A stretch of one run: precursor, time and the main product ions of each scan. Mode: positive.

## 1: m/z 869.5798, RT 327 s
peaks = [
    (869.5800, 100),
    (89.0602, 1)
]

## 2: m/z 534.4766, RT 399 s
peaks = [
    (489.8036, 2),
    (228.2037, 9),
    (227.2003, 55),
    (200.1723, 14),
    (199.1691, 100),
    (185.1530, 2),
    (171.1379, 9),
    (95.0859, 3),
    (89.0602, 5),
    (85.1017, 4),
    (81.0705, 2)
]

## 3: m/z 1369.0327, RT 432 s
peaks = [
    (1055.4349, 3),
    (447.3523, 8),
    (309.2827, 3),
    (231.1982, 5),
    (176.1398, 3),
    (175.1344, 4),
    (174.1595, 4),
    (173.1536, 100),
    (157.1237, 3),
    (117.0926, 48),
    (115.1121, 54),
    (115.0764, 5),
    (101.0977, 9),
    (87.0453, 3)
]

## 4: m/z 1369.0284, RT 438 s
peaks = [
    (859.3413, 6),
    (502.8629, 5),
    (447.3546, 6),
    (359.0328, 5),
    (231.1982, 9),
    (175.1348, 8),
    (173.1535, 100),
    (149.8691, 5),
    (147.0043, 4),
    (117.0925, 46),
    (115.1132, 71),
    (115.0769, 5),
    (101.0972, 9),
    (77.9069, 5)
]

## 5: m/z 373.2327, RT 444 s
peaks = [
    (366.2244, 3),
    (329.2458, 4),
    (328.2362, 19),
    (327.2269, 100),
    (239.2362, 3),
    (150.1045, 4),
    (90.9771, 73),
    (75.0983, 4)
]

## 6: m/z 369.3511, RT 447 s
peaks = [
    (325.2156, 26),
    (175.1507, 45),
    (161.1324, 87),
    (149.1347, 37),
    (147.1168, 100),
    (135.1167, 57),
    (123.1169, 32),
    (121.1027, 27),
    (109.1015, 73),
    (107.0872, 30),
    (95.0859, 62),
    (85.0773, 28),
    (83.0861, 32),
    (81.0706, 57)
]

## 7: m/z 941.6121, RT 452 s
peaks = [
    (941.6153, 100),
    (779.5787, 3),
    (686.3907, 10),
    (685.3747, 19),
    (659.3735, 14),
    (523.3308, 4),
    (405.1406, 4),
    (133.0875, 3),
    (117.0926, 15),
    (115.0765, 4),
    (95.0171, 4),
    (89.0608, 10),
    (87.0450, 3),
    (85.0294, 4)
]

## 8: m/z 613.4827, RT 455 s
peaks = [
    (613.4793, 100),
    (402.4012, 2),
    (361.1686, 2),
    (343.2276, 2),
    (175.0775, 2),
    (117.0919, 3),
    (90.9777, 3),
    (89.0608, 3),
    (87.0452, 7),
    (85.1024, 2),
    (80.9401, 2)
]

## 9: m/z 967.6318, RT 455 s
peaks = [
    (967.6324, 100),
    (806.5948, 2),
    (805.5942, 2),
    (686.3789, 16),
    (685.3765, 38),
    (524.3353, 2),
    (523.3221, 12),
    (405.1379, 9),
    (347.1014, 5),
    (243.0864, 2),
    (97.0290, 6),
    (95.0868, 2),
    (89.0609, 2),
    (85.0297, 5)
]

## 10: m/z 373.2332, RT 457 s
peaks = [
    (328.2303, 26),
    (327.2267, 100),
    (327.1927, 6),
    (200.0971, 4),
    (185.1249, 4),
    (137.0973, 4),
    (91.0552, 5),
    (90.9772, 79),
    (81.0718, 3)
]

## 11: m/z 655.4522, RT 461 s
peaks = [
    (609.4248, 3),
    (589.4797, 6),
    (588.4677, 45),
    (587.4641, 100),
    (587.3771, 4),
    (117.0920, 3),
    (97.1022, 2),
    (90.9782, 12),
    (89.0610, 4)
]

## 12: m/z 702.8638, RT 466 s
peaks = [
    (430.9132, 6),
    (362.9261, 19),
    (294.9386, 7),
    (227.9549, 4),
    (226.9513, 100),
    (226.9305, 6),
    (226.9204, 4),
    (158.9641, 51),
    (90.9781, 37),
    (89.0611, 3),
    (80.9486, 3)
]

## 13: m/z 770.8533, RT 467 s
peaks = [
    (430.9215, 9),
    (362.9253, 27),
    (296.8681, 3),
    (294.9436, 9),
    (226.9513, 100),
    (226.9303, 6),
    (184.0761, 3),
    (158.9640, 52),
    (133.0873, 6),
    (90.9771, 41),
    (89.0603, 11),
    (81.0348, 3),
    (80.9493, 10),
    (79.0552, 5)
]

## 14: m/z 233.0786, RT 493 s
peaks = [
    (233.0823, 100),
    (211.9428, 31),
    (210.9541, 8),
    (206.9818, 14),
    (204.9341, 10),
    (193.9299, 35),
    (188.9704, 15),
    (176.9391, 10),
    (131.9751, 8),
    (117.9976, 32),
    (113.9652, 20),
    (99.9874, 41),
    (84.9611, 21),
    (76.9720, 6)
]

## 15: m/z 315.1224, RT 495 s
peaks = [
    (150.0650, 13),
    (149.0596, 100),
    (105.0339, 20),
    (102.0926, 2)
]

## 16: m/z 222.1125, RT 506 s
peaks = [
    (222.1159, 59),
    (200.9724, 100),
    (200.0198, 17),
    (178.1253, 21),
    (177.9563, 73),
    (174.9955, 22),
    (159.9713, 23),
    (156.9845, 33),
    (155.9747, 93),
    (141.9588, 27),
    (137.9659, 21),
    (135.0458, 14),
    (119.0508, 36),
    (113.9639, 25)
]

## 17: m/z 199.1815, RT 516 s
peaks = [
    (199.1806, 30),
    (194.9435, 28),
    (177.9563, 20),
    (158.9613, 34),
    (155.9746, 22),
    (153.9560, 26),
    (146.9613, 76),
    (140.0486, 21),
    (135.9470, 35),
    (128.9508, 100),
    (125.9626, 12),
    (100.0760, 20),
    (95.0506, 13),
    (88.9689, 18)
]

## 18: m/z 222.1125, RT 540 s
peaks = [
    (222.1160, 56),
    (200.9721, 80),
    (178.1251, 29),
    (177.9565, 69),
    (165.0565, 15),
    (163.0413, 18),
    (159.9712, 26),
    (156.9824, 34),
    (155.9768, 100),
    (149.0250, 16),
    (141.9604, 25),
    (137.9657, 17),
    (119.0493, 30),
    (113.9641, 30)
]

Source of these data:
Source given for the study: environmental samples
Acquired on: Q-Exactive
Preparation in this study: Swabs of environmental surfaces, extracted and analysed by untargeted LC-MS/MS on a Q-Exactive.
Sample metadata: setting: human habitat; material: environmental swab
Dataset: MS Human Habitat Group 2
